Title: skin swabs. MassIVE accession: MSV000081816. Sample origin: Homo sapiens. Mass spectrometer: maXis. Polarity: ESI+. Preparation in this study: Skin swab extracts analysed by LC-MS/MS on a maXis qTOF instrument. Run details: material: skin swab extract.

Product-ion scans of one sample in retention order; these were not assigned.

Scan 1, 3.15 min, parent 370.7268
```text
89.059 | 32
131.071 | 13
133.086 | 100
155.096 | 14
177.112 | 91
221.135 | 20
265.168 | 20
353.215 | 33
362.222 | 22
362.719 | 19
```

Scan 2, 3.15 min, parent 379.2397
```text
89.059 | 86
133.085 | 100
174.071 | 18
177.110 | 18
351.205 | 20
353.211 | 26
362.223 | 48
362.726 | 38
370.732 | 44
373.218 | 23
```

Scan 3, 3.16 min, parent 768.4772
```text
204.132 | 100
221.140 | 66
271.167 | 91
310.957 | 82
340.198 | 79
341.202 | 90
345.994 | 61
425.266 | 72
446.022 | 63
495.193 | 68
```

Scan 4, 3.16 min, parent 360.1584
```text
89.053 | 51
133.085 | 100
177.113 | 69
187.087 | 44
193.049 | 100
194.932 | 54
221.132 | 41
227.172 | 39
257.134 | 51
324.211 | 69
```

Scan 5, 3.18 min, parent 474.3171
```text
133.085 | 100
144.077 | 38
168.061 | 36
177.113 | 72
199.186 | 42
269.133 | 36
307.199 | 42
343.195 | 51
404.836 | 36
457.299 | 89
```

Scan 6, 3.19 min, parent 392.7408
```text
89.059 | 100
102.069 | 12
133.085 | 88
134.090 | 13
177.113 | 59
178.123 | 16
210.118 | 15
221.139 | 46
265.164 | 30
384.236 | 17
```

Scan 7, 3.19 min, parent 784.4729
```text
104.078 | 19
131.069 | 26
133.086 | 88
157.087 | 19
177.114 | 71
397.242 | 21
560.839 | 16
767.466 | 100
768.455 | 53
782.478 | 25
```

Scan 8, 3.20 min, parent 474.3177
```text
177.109 | 17
249.165 | 18
269.130 | 20
277.135 | 19
282.206 | 15
288.072 | 17
412.156 | 16
457.301 | 100
458.314 | 19
459.252 | 18
```

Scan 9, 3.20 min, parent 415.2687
```text
87.052 | 46
89.060 | 98
133.084 | 100
177.109 | 63
205.138 | 43
265.162 | 49
268.016 | 40
281.119 | 53
353.218 | 55
397.241 | 59
```

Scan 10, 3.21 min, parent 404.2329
```text
89.060 | 46
133.085 | 100
172.100 | 15
177.113 | 34
188.101 | 35
189.041 | 14
232.120 | 15
373.214 | 20
395.224 | 62
395.728 | 24
```

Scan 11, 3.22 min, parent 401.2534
```text
89.058 | 56
133.085 | 100
168.125 | 39
177.115 | 70
221.135 | 42
325.215 | 38
383.266 | 76
384.247 | 49
384.736 | 63
395.728 | 29
```

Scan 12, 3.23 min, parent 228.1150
```text
133.098 | 55
149.145 | 27
155.106 | 100
168.099 | 81
183.186 | 50
191.181 | 69
```
